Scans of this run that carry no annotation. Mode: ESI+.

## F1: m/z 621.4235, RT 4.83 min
621.4171	999
498.4835	151
281.2026	146
491.8709	135
568.4374	133
244.8977	130
603.4457	127
182.0965	122
569.5864	122
120.0790	117
297.1292	117
311.0007	114
277.1421	109
564.3967	99
398.8737	96
247.1517	94
428.8570	94
523.1243	94

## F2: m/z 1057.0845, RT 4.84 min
943.9960	999
945.0179	611
137.0782	396
815.7381	349
774.5787	325
945.9610	301
757.6932	293
136.0756	285
516.4537	285
1018.5441	285
472.6700	278
758.1645	278
832.8069	270
799.1724	262
814.0506	262
154.0859	254
746.9384	254
818.3780	254

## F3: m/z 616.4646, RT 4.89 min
337.1120	999
331.7974	626
337.1557	593
304.0889	571
456.2841	538
264.8394	527
442.4998	527
547.7164	527
473.7090	494
338.4104	483
217.1003	472
338.1176	450
265.9192	439
297.1272	439
309.1166	428
361.1292	417
371.1411	417
386.2511	417

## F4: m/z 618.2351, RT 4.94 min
405.1679	999
141.0781	863
417.1705	796
287.0475	745
537.2959	745
376.1130	728
553.8273	711
299.9256	694
163.0710	677
304.9098	677
340.8430	677
119.1041	626
358.4306	626
462.7918	610
615.9742	593
464.1802	576
324.8413	559
213.1044	525

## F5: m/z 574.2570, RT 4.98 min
297.1206	999
502.2233	879
314.1544	680
245.1237	637
131.0475	508
194.0426	508
520.2622	508
519.2549	482
227.1143	474
408.6848	474
215.0817	456
186.9961	448
345.1260	439
571.3411	422
189.1016	405
249.1021	405
268.1428	379
483.1786	370

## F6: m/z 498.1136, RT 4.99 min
227.0276	999
271.0783	443
498.1138	386
228.0331	349
262.0969	320
389.8190	297
223.1572	254
270.0710	245
260.1574	236
257.0016	226
293.2072	226
202.1608	217
434.1662	217
272.0877	198
415.2252	193
245.0319	189
188.9226	174
367.9701	174

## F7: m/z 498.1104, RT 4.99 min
227.0287	999
270.0706	903
228.0273	351
271.0725	341
267.1089	271
154.0541	256
329.9191	256
498.1081	241
207.0292	236
105.0743	226
285.1823	226
348.8674	226
119.0845	221
177.0318	221
325.9579	221
316.1224	211
154.0887	206
258.9071	206

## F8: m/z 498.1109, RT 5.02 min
227.0281	999
271.0765	326
498.1088	247
143.1019	207
270.0713	188
187.0126	182
177.0360	172
370.1805	153
454.3021	153
227.1295	150
405.8613	144
223.0652	141
228.0262	141
308.8918	138
261.0991	135
398.9579	135
400.0957	135
248.9421	132

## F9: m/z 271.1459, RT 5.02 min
159.0161	999
197.1158	443
147.1140	417
131.0841	391
269.2080	391
116.0502	382
154.9323	374
160.0175	374
269.1655	374
119.0823	365
189.1389	365
226.1466	356
96.9952	348
223.1217	348
103.0480	339
185.1229	330
95.0545	321
192.8939	313

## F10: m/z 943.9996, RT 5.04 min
674.9406	999
849.5954	897
656.7902	876
386.9049	836
488.9714	815
676.6999	795
481.4130	754
658.7350	754
895.9564	693
925.5870	673
602.1077	652
722.3670	652
732.0067	652
385.8642	632
600.7360	632
688.3580	632
245.0196	612
337.1929	591

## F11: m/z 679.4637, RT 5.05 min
679.4547	999
328.0346	193
491.3377	181
394.4583	177
255.1957	173
399.7932	173
222.8958	169
287.0171	169
549.9976	164
361.8186	156
293.0881	140
427.8772	140
434.1996	140
464.8965	140
468.3878	140
627.9069	136
409.0714	127
515.0804	127

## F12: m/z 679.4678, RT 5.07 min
679.4626	999
633.6804	99
124.8943	87
357.2744	87
373.0273	87
299.0023	85
251.8996	81
262.8644	80
288.8644	78
220.9358	76
612.8508	76
150.0876	74
212.9242	73
537.9556	73
97.9679	71
675.5765	71
561.3279	69
384.8833	67

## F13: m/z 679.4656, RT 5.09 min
679.4572	999
331.1963	45
654.4348	35
306.9810	35
528.3732	34
271.0987	33
428.0622	32
308.9797	32
672.0217	31
315.1179	30
422.0424	30
207.0176	28
423.0939	28
544.3265	28
517.0831	27
181.0347	26
300.0771	26
365.0893	26

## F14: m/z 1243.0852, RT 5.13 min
322.0609	999
203.0210	512
221.0365	359
324.0467	339
321.9062	281
773.8988	239
957.2693	223
204.0221	202
744.7816	202
147.1179	198
344.0437	198
913.3593	198
485.0314	190
522.0832	190
782.2211	190
926.6713	190
567.9828	186
323.0760	182

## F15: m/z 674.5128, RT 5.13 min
372.8045	999
164.9237	906
302.0734	906
251.0254	833
536.8300	777
544.7309	777
324.9130	703
377.1675	703
182.0807	684
120.9773	666
354.8746	666
511.0724	666
587.7282	647
581.0690	629
292.8428	574
496.1319	574
181.0401	555
351.0679	537

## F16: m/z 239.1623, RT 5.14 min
171.1019	999
156.0804	518
155.0711	454
158.0972	390
170.0914	381
170.0732	372
172.1170	354
183.0920	354
111.0723	336
72.1047	327
129.0751	291
196.1110	263
105.0682	154

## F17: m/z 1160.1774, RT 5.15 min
239.1588	999
732.1467	288
985.9004	256
609.3134	246
237.1055	235
239.0770	230
554.8488	230
245.0694	220
240.1570	214
250.1778	209
760.1344	209
241.0757	199
944.9863	194
1158.4847	188
1002.8718	178
1139.3920	178
622.9789	173
120.1075	167

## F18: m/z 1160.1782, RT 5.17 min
239.1581	999
601.7067	216
656.0706	212
530.3468	204
954.4931	200
706.1741	184
237.1126	180
241.0724	176
243.1536	176
445.2217	168
175.0249	156
1116.4363	156
943.9836	152
240.1554	148
666.8049	140
885.0566	140
645.0744	136
967.7413	128

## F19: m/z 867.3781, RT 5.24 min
453.1653	999
454.1653	545
455.1707	190
359.7204	85
535.1664	64
157.9671	59
300.2634	52
173.9655	51
258.0302	51
409.1237	50
450.8549	49
322.1813	47
349.8457	46
250.9907	45
588.2495	45
319.0877	44
350.8404	44
438.1805	44

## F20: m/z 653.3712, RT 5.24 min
437.1917	999
438.1951	516
439.2083	180
132.9892	87
242.1963	72
135.0168	70
264.0210	70
296.9238	70
360.8878	70
421.4990	70
326.3029	69
355.0471	69
443.0661	67
633.3651	66
651.4026	66
203.1725	64
567.2525	64
358.9243	63

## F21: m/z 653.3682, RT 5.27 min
437.1908	999
438.1909	509
304.1248	184
521.1378	160
439.2253	150
177.8195	126
300.0083	126
404.2069	124
259.0715	121
362.0118	116
406.1420	116
372.1246	109
392.8117	109
228.9238	107
288.9390	102
301.8244	102
373.9507	102
303.1329	99

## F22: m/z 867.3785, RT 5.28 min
453.1642	999
454.1703	284
455.1741	145
437.1965	134
452.1702	116
692.8040	107
407.0249	104
301.1746	100
192.2227	98
442.2453	95
643.1352	93
759.6735	93
244.9884	91
455.1420	91
642.0151	84
648.2891	84
357.8617	82
574.8102	79

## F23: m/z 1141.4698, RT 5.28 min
513.1948	999
827.3181	613
514.2047	497
1141.4572	467
828.3326	412
537.2128	343
515.2148	249
829.3292	240
752.5312	236
392.7248	227
831.3499	219
447.0425	214
537.1805	214
514.7326	189
567.2051	184
781.3418	184
808.4734	180
476.7211	176

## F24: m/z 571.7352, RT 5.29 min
513.2023	999
245.1255	617
247.1648	509
514.2007	484
298.1237	388
235.0895	369
246.1312	363
452.8561	344
120.0792	337
297.1232	325
482.0027	325
283.1021	318
206.1280	286
437.1855	286
117.1484	280
425.1970	280
121.0890	274
255.1226	274

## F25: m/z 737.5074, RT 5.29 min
737.5036	999
257.1071	166
724.9048	157
459.8975	137
226.9525	131
439.1908	128
711.3146	128
387.2064	126
438.1820	126
297.1039	123
402.9193	120
256.9571	117
437.1942	117
460.1793	117
714.2798	114
439.9754	111
158.9568	108
479.7636	106

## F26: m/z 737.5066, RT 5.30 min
737.5026	999
155.0365	102
520.8063	82
436.1514	81
628.7455	81
723.6252	77
155.0737	76
368.2111	73
435.6971	73
437.1896	73
313.1850	71
641.6021	71
699.8687	71
320.9572	69
135.0007	68
306.9186	68
507.7349	68
548.3840	68

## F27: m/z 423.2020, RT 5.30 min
423.2005	999
327.8762	458
253.1745	374
354.0991	366
123.0043	328
95.9591	305
384.0329	305
417.7970	259
201.9234	252
343.0884	252
200.1061	244
388.3354	229
102.0905	221
396.9252	214
278.8584	206
295.2014	198
389.3167	198
196.0750	153

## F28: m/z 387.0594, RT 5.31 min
181.0414	999
207.0161	569
87.1123	324
94.0115	308
191.9945	287
149.0556	276
293.1347	271
138.0262	266
186.0666	260
163.9990	255
193.1594	244
239.2344	244
153.0626	234
216.8722	234
153.1273	229
214.1198	229
371.2194	229
97.9207	223

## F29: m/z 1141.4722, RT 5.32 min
514.1975	999
513.2040	576
1141.4583	428
537.2002	423
827.3201	317
780.3134	301
197.9999	270
838.3148	270
994.4189	243
825.9017	227
781.3187	222
713.7272	217
879.3326	217
850.2749	211
288.9966	206
816.7124	206
1041.1190	206
546.6748	201

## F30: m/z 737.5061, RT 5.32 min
737.5018	999
449.9894	76
135.0470	68
334.1374	58
362.0878	56
351.1615	54
447.9903	54
635.3308	54
250.1843	51
570.0487	50
682.7460	50
269.1298	49
218.1198	48
491.3333	48
548.7432	48
277.1461	47
512.1309	47
546.3772	47

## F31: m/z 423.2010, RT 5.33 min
423.1968	999
165.0648	337
114.0860	331
218.9201	318
323.2114	305
336.8863	305
130.8291	298
145.0995	285
207.0380	279
311.0717	266
313.2133	266
357.0493	266
295.1331	260
95.0954	253
132.1003	253
176.9819	246
248.1296	246
338.9095	246

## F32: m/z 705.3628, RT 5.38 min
437.1910	999
438.1946	589
291.1566	240
565.7552	173
328.1930	155
394.8258	152
426.1166	146
624.9225	146
371.9285	143
439.2031	143
353.0545	131
480.8233	131
260.9574	128
570.7323	118
451.0575	115
293.1799	112
500.0717	112
336.0606	109

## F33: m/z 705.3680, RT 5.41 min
437.1912	999
538.3389	400
438.1962	374
291.1613	335
617.3727	290
292.1891	284
595.9548	284
303.1570	277
428.8987	271
501.8093	271
236.7685	264
393.1429	251
307.2532	245
370.6515	245
293.1869	226
304.1242	226
515.3242	226
439.2042	219

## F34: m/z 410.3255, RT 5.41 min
410.3217	999
260.9768	403
250.1872	380
141.0686	373
263.0936	358
301.0813	350
361.2508	336
133.9803	328
353.1331	328
408.3058	328
370.8853	313
260.7292	306
266.1436	283
291.1456	283
169.0701	268
313.1319	261
142.9780	253
262.1904	253

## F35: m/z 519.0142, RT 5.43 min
106.9783	999
426.8074	979
324.8412	960
327.8039	940
139.0781	921
378.8625	881
311.3032	842
73.9981	803
227.9581	783
327.0224	783
98.9733	764
133.9850	724
515.3741	724
399.1447	705
247.0677	646
326.8389	646
437.2034	646
213.0899	607

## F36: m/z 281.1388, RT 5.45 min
133.0601	999
272.9438	624
160.0805	562
105.0653	541
103.9755	520
268.1574	510
109.1009	468
151.0671	458
168.0417	427
178.0743	416
57.9831	385
103.0520	385
184.1087	385
183.8145	333
220.1703	333
196.1584	312
130.1564	281
161.0944	281

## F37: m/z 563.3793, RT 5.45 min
522.0696	999
342.9629	894
238.0935	877
331.7981	841
95.0041	824
373.9275	806
163.0709	789
321.2674	771
290.8876	736
427.1982	736
482.0028	719
160.9328	666
446.8153	649
296.2040	561
447.3161	561
559.3024	561
401.2471	509
487.7618	491

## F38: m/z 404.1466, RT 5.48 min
160.1112	999
302.3674	482
279.0742	455
230.8884	437
184.1087	410
242.9179	401
260.9735	366
145.0561	357
224.8583	339
323.2200	321
385.2543	321
161.1095	303
354.2486	303
370.2799	303
177.0267	294
339.2242	294
274.7288	285
285.9995	285

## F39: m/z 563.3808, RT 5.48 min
563.3790	999
230.9337	542
107.0936	500
263.3131	489
561.3799	468
202.1042	436
275.1248	414
489.9355	414
556.7396	414
226.9584	383
317.0890	383
399.7930	383
446.0413	361
234.8734	340
313.3150	340
330.2227	340
366.9934	340
545.3580	340

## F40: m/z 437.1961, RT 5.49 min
437.1932	999
133.0627	410
221.1281	318
151.9760	297
213.0695	251
414.1998	251
202.1071	236
381.8630	236
133.0030	225
135.0769	215
211.0232	215
102.0904	205
360.1583	205
412.9976	205
150.0998	200
211.0839	200
80.0231	190
137.0806	190

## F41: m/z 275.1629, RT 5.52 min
106.0621	999
202.9569	966
147.9447	950
106.9803	852
198.1202	852
121.0430	835
273.1641	753
84.9504	737
241.1900	737
163.9770	720
126.9380	688
167.0649	688
176.9393	672
161.9925	655
198.9363	622
194.0289	606
233.0104	590
112.9196	557

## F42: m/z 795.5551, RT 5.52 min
249.0206	999
474.9149	886
176.9896	676
693.1078	676
629.0944	660
334.9197	628
517.1378	628
765.6594	628
406.8161	612
437.1826	612
301.2057	596
305.1322	596
468.1853	580
576.2618	580
607.0064	580
613.6742	580
453.1134	564
630.4031	548

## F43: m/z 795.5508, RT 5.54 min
795.5403	999
460.0085	186
323.1717	156
520.2157	152
451.1128	149
458.1406	149
321.1318	142
540.7385	142
453.1231	132
772.7918	132
633.9962	129
644.3422	129
500.8246	125
415.6758	122
517.1107	122
711.3996	119
595.1584	115
617.2987	115

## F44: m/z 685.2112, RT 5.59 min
354.0954	999
356.0904	340
355.0967	260
298.0329	211
568.5235	151
339.0593	118
297.0197	100
333.8168	89
373.1003	89
512.1662	89
256.0453	82
353.1546	82
299.0436	80
631.0977	78
335.1564	76
502.4024	76
202.0929	74
257.1070	73

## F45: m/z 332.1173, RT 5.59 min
154.0167	999
123.0405	469
156.0119	402
276.0473	287
277.0509	267
233.0376	236
272.0171	199
198.0473	189
155.1436	186
234.0201	182
254.1316	182
128.0054	172
276.0732	172
115.0531	169
123.0529	169
230.0212	165
114.0051	162
131.0818	162

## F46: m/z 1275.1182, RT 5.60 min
354.0988	999
943.9920	692
356.1065	456
355.0922	434
265.0958	302
354.1699	280
879.6826	280
931.7067	269
283.1355	258
878.6204	258
862.1025	252
758.6642	241
800.1640	241
379.1491	236
290.9011	230
357.0993	230
107.9666	225
331.1746	220

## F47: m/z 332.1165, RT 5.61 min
213.0782	999
154.0108	709
137.0597	623
123.0483	548
210.0240	526
128.0076	516
212.9271	494
233.0242	483
105.0682	473
241.1096	473
244.8637	473
265.1995	473
205.0606	462
156.0118	451
232.0724	451
148.8976	440
185.0795	430
185.1279	398

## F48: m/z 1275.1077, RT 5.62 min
354.0990	999
943.9777	591
897.7921	560
939.1030	560
991.3761	510
250.1746	500
740.3989	479
238.7668	428
355.0732	408
744.1243	408
1080.1455	408
357.0919	398
372.1129	398
406.7397	398
356.0979	387
845.2958	387
353.1930	377
422.0057	357

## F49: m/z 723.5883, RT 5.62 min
340.3200	999
123.1168	486
540.4144	439
550.9080	411
283.3163	401
578.3707	392
397.0081	383
417.7803	383
315.2204	373
551.7679	373
388.2527	364
527.7787	364
723.5970	364
135.1162	355
428.7915	355
550.5483	355
264.7621	345
456.8845	336

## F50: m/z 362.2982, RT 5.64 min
340.3235	999
102.0911	862
283.2589	694
124.1260	662
123.1150	579
95.0856	536
120.0749	536
119.0824	515
278.9381	505
123.0903	494
113.9605	473
150.9473	473
228.1956	452
250.0236	452
341.3283	442
232.0756	410
302.1988	400
316.8518	368

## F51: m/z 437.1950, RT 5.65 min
437.2003	999
369.1243	406
366.1628	373
120.0858	353
271.1349	346
374.1431	346
128.1068	340
277.0564	340
144.0893	326
139.0030	313
246.1331	313
303.1156	313
189.0129	300
306.2145	293
130.0765	286
132.9365	280
289.1386	280
102.0925	273

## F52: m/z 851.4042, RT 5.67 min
437.1919	999
808.0073	557
594.9982	317
546.1813	305
551.5859	299
676.0063	275
527.2213	257
555.0224	251
766.1940	251
715.4720	245
465.1541	239
251.1926	221
435.2579	221
311.1312	215
250.9245	209
392.8590	209
438.2040	209
198.8971	203

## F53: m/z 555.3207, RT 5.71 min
289.1492	999
233.0882	394
290.1549	382
297.9674	325
291.1503	320
401.6578	291
359.2525	285
422.1981	268
234.0981	257
179.0052	251
198.9279	240
235.0901	240
515.3922	228
274.8543	217
374.1777	217
290.1921	211
307.1487	211
146.9344	205

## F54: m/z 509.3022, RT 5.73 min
289.1528	999
233.0861	683
324.3535	589
134.9335	536
388.9708	515
251.1199	505
360.1886	505
276.8675	494
478.2824	494
290.8536	484
243.1371	473
253.8620	473
324.8950	431
507.3310	431
444.7980	421
149.1382	400
160.9858	400
312.2906	400

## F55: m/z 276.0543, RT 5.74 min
154.0145	999
166.0634	436
141.0173	413
185.1335	344
179.9598	333
137.0597	299
169.0779	293
63.9667	276
106.0436	276
133.1063	276
165.0538	276
175.0461	276
184.0736	276
140.0350	270
192.0847	264
208.9265	264
150.0194	258
116.0116	253

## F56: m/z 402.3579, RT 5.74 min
283.2618	999
320.0163	285
398.0161	252
159.1073	214
132.0825	210
284.2554	206
285.2729	197
400.1951	197
298.9370	193
186.9499	189
103.0520	185
257.8512	180
160.9858	172
284.1915	172
85.0000	168
173.0792	168
248.9075	168
317.0749	168

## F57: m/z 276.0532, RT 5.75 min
167.0730	999
123.0432	918
194.9588	673
97.9955	550
116.0030	530
249.1054	510
177.0347	489
184.1065	489
97.9679	479
147.0720	479
171.0715	479
245.9052	469
219.0553	459
261.1198	459
159.0697	449
260.1290	449
218.0667	438
194.9004	428

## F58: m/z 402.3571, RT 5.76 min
283.2634	999
284.2654	370
141.0142	309
160.1056	298
323.3613	270
254.1571	253
161.0843	225
188.1001	219
251.9186	213
297.0953	213
314.8778	213
275.1811	208
332.9846	208
302.0457	202
315.1993	196
216.9776	191
227.0304	191
243.2221	180

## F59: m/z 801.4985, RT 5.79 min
801.4919	999
470.9758	244
622.0699	239
322.8532	215
414.7834	215
288.1511	201
287.1519	186
476.3429	186
266.0007	182
435.1788	182
226.9494	172
274.9070	172
436.9328	167
458.3918	167
612.7573	167
629.9982	167
737.5150	167
574.4904	163

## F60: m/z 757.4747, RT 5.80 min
757.4719	999
263.1842	247
479.2495	247
327.0549	242
143.1281	237
340.2334	232
605.7030	232
461.9873	222
587.3232	222
592.7042	222
451.2102	212
691.7307	212
386.7915	192
441.9525	192
226.9586	182
489.1168	182
378.3359	177
553.3029	177

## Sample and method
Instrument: maXis
Run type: standard
Extract: methanol
Dose: 10 µM
Dataset: NIH Pharmacologically Active Library
Repository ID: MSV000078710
